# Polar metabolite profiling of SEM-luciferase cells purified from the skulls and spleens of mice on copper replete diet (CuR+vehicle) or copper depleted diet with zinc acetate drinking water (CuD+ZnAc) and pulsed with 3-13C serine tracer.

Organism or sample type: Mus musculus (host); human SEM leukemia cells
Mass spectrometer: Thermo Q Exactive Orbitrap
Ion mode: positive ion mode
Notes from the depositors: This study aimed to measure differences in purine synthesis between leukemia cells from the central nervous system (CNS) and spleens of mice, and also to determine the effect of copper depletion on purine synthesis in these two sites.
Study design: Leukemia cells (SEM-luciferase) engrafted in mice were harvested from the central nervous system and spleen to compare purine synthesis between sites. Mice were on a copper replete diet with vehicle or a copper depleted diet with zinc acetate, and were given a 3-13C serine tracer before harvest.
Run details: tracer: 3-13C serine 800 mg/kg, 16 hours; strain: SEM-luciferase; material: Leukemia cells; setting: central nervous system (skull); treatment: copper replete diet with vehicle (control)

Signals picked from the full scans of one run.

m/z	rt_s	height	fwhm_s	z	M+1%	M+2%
313.273	35	1.3e5	39	-	-	-
184.072	37	1.0e5	9	-	-	-
278.238	38	2.7e5	37	-	-	-
522.218	40	1.0e5	26	-	-	-
173.164	41	1.0e5	26	-	-	-
186.075	41	1.0e5	37	-	-	-
300.205	42	1.3e5	26	-	-	-
214.142	43	1.1e5	63	-	-	-
163.075	43	1.0e5	22	-	-	-
184.919	44	1.0e5	32	-	-	-
224.125	44	9.4e4	12	-	-	-
179.092	48	1.2e5	19	-	-	-
156.076	48	1.1e5	11	-	-	-
196.096	48	1.0e5	18	-	-	-
796.510	49	1.2e5	69	-	-	-
814.431	49	1.1e5	6	-	-	-
85.076	51	9.5e5	6	-	-	-
98.071	51	7.5e5	11	-	-	-
103.086	51	3.7e5	6	-	-	-
372.219	51	1.2e5	27	-	-	-
270.235	51	1.1e5	23	-	-	-
128.106	51	1.1e5	19	-	-	-
312.114	51	1.0e5	18	-	-	-
517.322	51	1.0e5	7	-	-	-
168.065	51	1.0e5	26	-	-	-
99.091	51	9.6e4	11	-	-	-
70.065	51	9.4e4	14	-	-	-
746.532	51	9.4e4	40	-	-	-
425.387	53	1.1e5	40	-	-	-
117.065	53	1.0e5	27	-	-	-
196.132	53	1.0e5	33	-	-	-
234.913	54	3.9e5	95	-	-	-
374.344	54	1.0e5	47	-	-	-
272.214	54	9.8e4	41	-	-	-
272.178	54	9.5e4	25	-	-	-
452.369	54	9.4e4	23	-	-	-
71.938	55	1.1e6	26	-	-	-
283.181	55	1.0e5	54	-	-	-
240.155	55	9.5e4	8	-	-	-
282.106	56	1.2e5	44	-	-	-
115.050	56	1.1e5	26	-	-	-
71.938	60	1.2e6	21	-	-	-
334.296	60	1.2e5	14	-	-	-
527.401	60	1.0e5	22	-	-	-
346.242	60	1.0e5	19	-	-	-
360.221	60	9.7e4	23	-	-	-
193.143	60	9.1e4	9	-	-	-
278.111	62	9.6e4	53	-	-	-
71.938	63	9.2e5	9	-	-	-
502.213	63	9.8e4	18	-	-	-
86.060	64	9.1e4	15	-	-	-
504.330	67	1.3e5	54	-	-	-
556.408	67	1.2e5	53	-	-	-
234.181	67	1.2e5	68	-	-	-
476.299	67	1.1e5	14	-	-	-
160.901	68	2.1e5	91	-	-	-
517.322	68	1.2e5	18	-	-	-
340.866	68	1.0e5	18	-	-	-
87.055	68	9.5e4	16	-	-	-
142.097	68	9.1e4	11	-	-	-
224.125	69	1.1e5	9	-	-	-
354.211	70	1.3e5	57	-	-	-
98.071	71	9.3e5	9	-	-	-
129.102	71	1.3e5	20	-	-	-
240.176	71	1.0e5	26	-	-	-
250.171	72	4.2e5	88	-	-	-
571.427	74	1.0e5	14	-	-	-
151.097	75	3.2e5	11	-	-	-
179.092	75	2.2e5	8	-	-	-
191.092	75	1.4e5	7	-	-	-
177.113	75	1.2e5	16	-	-	-
123.066	75	1.1e5	7	-	-	-
258.199	75	1.0e5	34	-	-	-
213.158	75	1.0e5	34	-	-	-
175.097	76	2.0e5	8	-	-	-
220.116	76	1.8e5	7	-	-	-
202.108	76	1.6e5	7	-	-	-
205.106	76	1.4e5	7	-	-	-
216.121	76	1.3e5	7	-	-	-
230.135	76	1.3e5	33	-	-	-
325.206	76	1.2e5	23	-	-	-
377.307	76	1.1e5	47	-	-	-
102.091	76	1.1e5	61	-	-	-
140.106	76	1.1e5	30	-	-	-
188.092	76	1.0e5	7	-	-	-
206.102	76	1.0e5	7	-	-	-
130.086	76	9.6e4	25	-	-	-
403.331	76	9.6e4	25	-	-	-
219.054	77	1.1e5	33	-	-	-
232.115	77	1.0e5	7	-	-	-
266.144	77	9.2e4	18	-	-	-
105.042	78	1.0e5	19	-	-	-
168.945	79	2.8e5	90	-	-	-
411.355	79	1.4e5	97	-	-	-
243.201	81	1.1e5	16	-	-	-
647.380	83	2.0e5	27	-	-	-
162.091	83	1.1e5	71	-	-	-
85.076	84	7.3e5	6	-	-	-
408.286	84	2.2e5	56	-	-	-
184.919	84	1.6e5	37	-	-	-
86.060	84	1.3e5	18	-	-	-
502.213	84	1.1e5	6	-	-	-
452.220	84	1.0e5	9	-	-	-
326.292	84	9.2e4	7	-	-	-
78.955	85	2.6e5	85	-	-	-
300.253	85	9.6e4	13	-	-	-
146.925	86	1.4e5	85	-	-	-
126.127	86	1.2e5	19	-	-	-
135.080	86	1.1e5	7	-	-	-
210.111	86	1.1e5	18	-	-	-
198.112	86	1.0e5	11	-	-	-
101.070	90	1.0e6	20	-	-	-
140.081	90	9.1e5	5	-	-	-
97.076	90	8.7e5	5	-	-	-
137.082	90	8.3e5	5	-	-	-
154.097	90	6.7e5	5	-	-	-
136.086	90	5.8e5	5	-	-	-
145.096	90	4.3e5	6	-	-	-
115.086	90	4.2e5	5	-	-	-
179.092	90	4.2e5	8	-	-	-
166.097	90	4.1e5	7	-	-	-
193.108	90	4.1e5	7	-	-	-
165.113	90	3.9e5	32	-	-	-
152.081	90	3.8e5	7	-	-	-
113.070	90	3.8e5	8	-	-	-
163.097	90	3.7e5	8	-	-	-
175.097	90	3.7e5	8	-	-	-
104.107	90	3.6e5	14	-	-	-
170.092	90	3.5e5	8	-	-	-
125.082	90	3.4e5	9	-	-	-
117.065	90	3.4e5	7	-	-	-
127.086	90	3.3e5	7	-	-	-
156.076	90	3.2e5	7	-	-	-
220.116	90	3.1e5	7	-	-	-
138.066	90	3.1e5	13	-	-	-
149.081	90	2.9e5	6	-	-	-
176.139	90	2.8e5	37	-	-	-
150.102	90	2.7e5	11	-	-	-
110.071	90	2.6e5	36	-	-	-
126.066	90	2.4e5	35	-	-	-
167.092	90	2.4e5	6	-	-	-
139.097	90	2.4e5	8	-	-	-
234.072	90	2.3e5	68	-	-	-
138.102	90	2.3e5	12	-	-	-
123.066	90	2.1e5	7	-	-	-
143.081	90	1.8e5	5	-	-	-
89.071	90	1.8e5	20	-	-	-
301.129	90	1.7e5	50	-	-	-
95.060	90	1.6e5	47	-	-	-
99.055	90	1.5e5	13	-	-	-
129.102	90	1.4e5	11	-	-	-
256.169	90	1.4e5	49	-	-	-
240.176	90	1.1e5	6	-	-	-
299.150	90	9.8e4	11	-	-	-
527.401	90	9.2e4	16	-	-	-
124.075	90	9.1e4	8	-	-	-
385.159	91	2.0e5	55	-	-	-
435.194	91	1.8e5	48	-	-	-
387.117	91	1.1e5	12	-	-	-
354.211	91	1.1e5	15	-	-	-
371.143	92	3.2e5	69	-	-	-
445.309	92	1.1e5	58	-	-	-
336.297	92	1.1e5	76	-	-	-
448.207	92	9.7e4	36	-	-	-
357.130	93	2.6e5	67	-	-	-
517.322	93	1.8e5	12	-	-	-
266.165	93	1.8e5	67	-	-	-
439.356	93	1.1e5	75	-	-	-
548.194	93	1.1e5	29	-	-	-
283.181	93	1.0e5	20	-	-	-
300.205	95	1.1e5	35	-	-	-
398.360	95	9.4e4	16	-	-	-
123.091	96	1.4e5	55	-	-	-
753.487	96	9.4e4	8	-	-	-
71.939	97	1.2e6	24	-	-	-
413.371	97	2.1e5	39	-	-	-
181.158	97	1.2e5	65	-	-	-
142.086	97	1.2e5	84	-	-	-
376.299	97	1.1e5	36	-	-	-
522.218	97	1.1e5	53	-	-	-
128.118	98	3.4e5	10	-	-	-
119.081	98	3.0e5	7	-	-	-
860.512	98	2.0e5	6	-	-	-
153.113	98	1.7e5	9	-	-	-
99.091	98	1.3e5	15	-	-	-
836.514	99	1.1e6	12	1	57	-
840.544	99	8.8e5	12	1	62	26
762.497	99	4.7e5	9	1	50	-
603.499	99	4.2e5	6	-	-	-
675.642	99	3.6e5	7	-	-	-
834.494	99	2.8e5	8	-	-	-
930.578	99	1.8e5	6	-	-	-
838.529	100	8.9e5	9	1	52	-
814.528	100	8.6e5	12	1	39	-
577.485	100	6.2e5	9	1	47	-
816.542	100	5.8e5	12	1	38	-
880.560	100	5.3e5	15	1	56	-
771.483	100	4.4e5	8	-	-	-
826.528	100	4.2e5	7	-	-	-
625.484	100	4.2e5	12	1	54	-
385.254	100	3.2e5	10	-	-	-
810.493	100	3.2e5	13	-	-	-
907.502	100	3.0e5	9	-	-	-
884.516	100	2.9e5	7	-	-	-
605.515	100	2.7e5	7	-	-	-
749.499	100	2.5e5	8	-	-	-
863.533	100	2.1e5	7	-	-	-
100.509	100	1.7e5	5	-	-	-
887.535	102	1.1e6	10	1	65	25
902.365	102	8.8e5	9	1	53	-
725.496	102	8.4e5	44	-	-	-
930.398	102	5.7e5	8	1	64	-
885.518	102	4.5e5	12	1	85	-
943.395	102	3.9e5	8	1	60	-
918.343	102	2.9e5	7	-	-	-
599.469	102	2.0e5	6	-	-	-
577.380	103	2.7e5	83	-	-	-
695.325	103	2.2e5	6	-	-	-
717.492	103	2.1e5	6	-	-	-
796.552	104	7.0e5	38	1	58	-
674.253	104	5.7e5	13	-	-	-
743.508	104	4.8e5	53	-	-	-
780.558	104	4.3e5	56	1	51	-
864.618	104	4.1e5	22	1	55	-
483.034	104	3.9e5	15	-	-	-
876.531	104	3.2e5	15	-	-	-
443.279	104	3.0e5	15	-	-	-
882.573	104	2.7e5	11	-	-	-
750.509	105	1.2e6	28	1	45	-
804.520	105	1.1e6	57	-	-	-
774.568	105	1.0e6	26	1	47	-
773.592	105	7.6e5	31	-	-	-
822.605	105	5.5e5	38	-	-	-
90.176	105	4.9e5	26	-	-	-
792.523	105	4.8e5	52	1	74	-
719.311	105	4.8e5	11	-	-	-
820.588	105	4.6e5	21	-	-	-
676.269	105	3.5e5	11	-	-	-
885.338	105	3.3e5	10	-	-	-
771.537	105	3.3e5	16	-	-	-
682.330	105	3.2e5	7	-	-	-
795.540	105	3.1e5	17	-	-	-
719.508	105	2.7e5	6	-	-	-
429.264	105	2.6e5	14	-	-	-
87.398	106	1.1e6	24	-	-	-
740.489	106	9.2e5	37	1	60	-
90.064	106	8.6e5	24	-	-	-
86.950	106	8.4e5	28	-	-	-
89.842	106	7.8e5	28	-	-	-
87.511	106	7.1e5	24	-	-	-
90.177	106	6.5e5	20	-	-	-
87.623	106	6.5e5	29	-	-	-
89.840	106	6.1e5	24	-	-	-
87.509	106	5.3e5	25	-	-	-
87.063	106	5.3e5	32	-	-	-
87.174	106	4.1e5	24	-	-	-
87.061	106	4.1e5	23	-	-	-
824.620	106	4.1e5	16	1	67	-
868.622	106	3.7e5	16	-	-	-
84.395	106	3.4e5	14	-	-	-
538.485	106	3.2e5	16	-	-	-
691.280	106	3.0e5	8	-	-	-
89.952	106	2.9e5	13	-	-	-
654.297	106	2.8e5	9	-	-	-
89.618	106	2.7e5	13	-	-	-
436.316	107	1.2e6	17	1	32	-
184.072	107	1.1e6	25	-	-	-
86.951	107	1.1e6	24	-	-	-
754.504	107	9.9e5	54	1	43	-
84.620	107	9.6e5	24	-	-	-
84.285	107	8.4e5	26	-	-	-
420.309	107	7.9e5	60	-	-	-
771.576	107	7.6e5	18	-	-	-
84.618	107	7.6e5	23	-	-	-
87.175	107	7.3e5	28	-	-	-
462.940	107	5.5e5	23	-	-	-
793.561	107	5.2e5	34	-	-	-
742.540	107	4.8e5	24	-	-	-
716.489	107	4.6e5	37	-	-	-
716.524	107	4.3e5	14	-	-	-
89.953	107	4.1e5	22	-	-	-
466.146	107	3.8e5	7	-	-	-
295.178	107	3.7e5	7	-	-	-
811.636	107	3.5e5	13	-	-	-
562.116	107	3.4e5	16	-	-	-
87.735	107	3.3e5	21	-	-	-
845.626	107	2.7e5	8	-	-	-
84.731	107	2.4e5	6	-	-	-
742.504	108	9.3e5	53	-	-	-
126.102	108	7.0e5	7	-	-	-
151.097	108	4.2e5	11	-	-	-
732.307	108	3.9e5	10	-	-	-
90.066	110	1.2e6	29	-	-	-
870.967	110	1.2e6	17	1	46	23
860.585	110	1.1e6	24	1	59	-
704.490	110	1.1e6	17	1	36	-
690.393	110	1.0e6	15	1	42	-
772.552	110	9.9e5	25	1	56	-
862.599	110	8.4e5	22	1	47	-
770.532	110	8.2e5	53	-	-	-
747.538	110	7.8e5	36	-	-	-
369.219	110	7.8e5	17	-	-	-
299.150	110	7.2e5	18	-	-	-
734.420	110	7.1e5	17	1	57	-
84.283	110	6.7e5	26	-	-	-
778.448	110	5.9e5	16	1	57	-
731.572	110	5.4e5	26	-	-	-
78.174	110	5.0e5	19	-	-	-
81.392	110	4.8e5	31	-	-	-
357.198	110	4.5e5	15	-	-	-
800.582	110	3.9e5	8	-	-	-
84.396	110	3.8e5	21	-	-	-
78.173	110	3.8e5	16	-	-	-
87.287	110	3.7e5	15	-	-	-
764.566	110	3.5e5	11	-	-	-
454.346	110	3.2e5	11	-	-	-
436.374	110	3.1e5	6	-	-	-
81.505	110	2.8e5	11	-	-	-
461.332	110	2.8e5	37	-	-	-
563.231	110	2.7e5	6	-	-	-
87.285	110	2.6e5	13	-	-	-
90.289	110	2.1e5	8	-	-	-
400.232	111	1.2e6	33	-	-	-
602.339	111	1.2e6	15	1	31	-
646.366	111	1.2e6	16	1	37	-
558.314	111	1.1e6	16	1	28	-
380.172	111	1.1e6	14	-	-	-
352.143	111	1.1e6	14	-	-	-
719.544	111	9.4e5	24	1	42	-
745.560	111	9.2e5	22	-	-	-
792.559	111	9.1e5	24	-	-	-
616.428	111	8.0e5	18	-	-	-
335.265	111	7.9e5	24	-	-	-
463.337	111	7.5e5	17	-	-	-
558.164	111	6.8e5	24	-	-	-
424.341	111	6.6e5	22	-	-	-
718.504	111	6.0e5	36	-	-	-
818.607	111	6.0e5	23	1	56	-
81.394	111	6.0e5	24	-	-	-
468.360	111	5.8e5	34	-	-	-
805.523	111	5.5e5	57	-	-	-
660.454	111	4.9e5	23	-	-	-
209.115	111	4.2e5	11	-	-	-
726.504	111	4.0e5	16	-	-	-
776.548	111	3.8e5	15	-	-	-
300.188	111	3.7e5	14	-	-	-
275.104	111	3.7e5	9	-	-	-
237.107	111	3.7e5	6	-	-	-
729.557	111	3.4e5	6	-	-	-
822.474	111	2.9e5	13	-	-	-
452.368	111	2.8e5	9	-	-	-
822.568	111	2.6e5	11	-	-	-
725.524	111	2.5e5	9	-	-	-
755.542	111	2.5e5	13	-	-	-
87.733	111	2.5e5	11	-	-	-
514.289	112	8.3e5	17	-	-	-
340.232	112	7.0e5	21	-	-	-
844.623	112	5.3e5	59	-	-	-
312.314	112	4.2e5	23	-	-	-
333.153	112	4.2e5	14	-	-	-
408.346	112	3.9e5	20	-	-	-
530.254	112	3.4e5	16	-	-	-
799.605	112	2.7e5	14	-	-	-
470.039	113	1.2e6	17	-	-	-
330.250	113	4.8e5	39	-	-	-
498.070	113	4.4e5	13	-	-	-
445.286	113	2.9e5	17	-	-	-
502.010	114	4.7e5	31	-	-	-
368.245	114	4.6e5	21	-	-	-
453.342	114	4.2e5	18	-	-	-
353.292	114	3.4e5	16	-	-	-
622.367	114	3.0e5	8	-	-	-
702.530	115	1.0e6	16	-	-	-
470.266	115	8.0e5	14	-	-	-
774.603	115	7.8e5	28	1	60	-
505.381	115	7.3e5	19	-	-	-
322.245	115	5.4e5	23	-	-	-
754.538	115	5.4e5	59	-	-	-
350.289	115	4.8e5	45	-	-	-
350.310	115	4.7e5	47	-	-	-
300.205	115	4.2e5	24	-	-	-
294.216	115	3.7e5	20	-	-	-
600.433	115	3.5e5	21	-	-	-
242.207	115	3.5e5	42	-	-	-
269.203	115	3.5e5	23	-	-	-
380.260	115	3.1e5	9	-	-	-
767.509	116	1.2e6	48	-	-	-
239.123	116	1.1e6	31	-	-	-
572.402	116	9.9e5	18	1	28	-
484.919	116	8.4e5	32	-	-	-
380.317	116	8.0e5	24	-	-	-
247.220	116	7.0e5	23	-	-	-
675.510	116	6.5e5	14	-	-	-
366.281	116	6.4e5	26	-	-	-
508.934	116	6.1e5	28	-	-	-
764.489	116	6.1e5	29	1	74	-
272.214	116	6.0e5	17	-	-	-
254.205	116	5.7e5	17	-	-	-
326.994	116	5.7e5	25	-	-	-
585.192	116	5.2e5	26	-	-	-
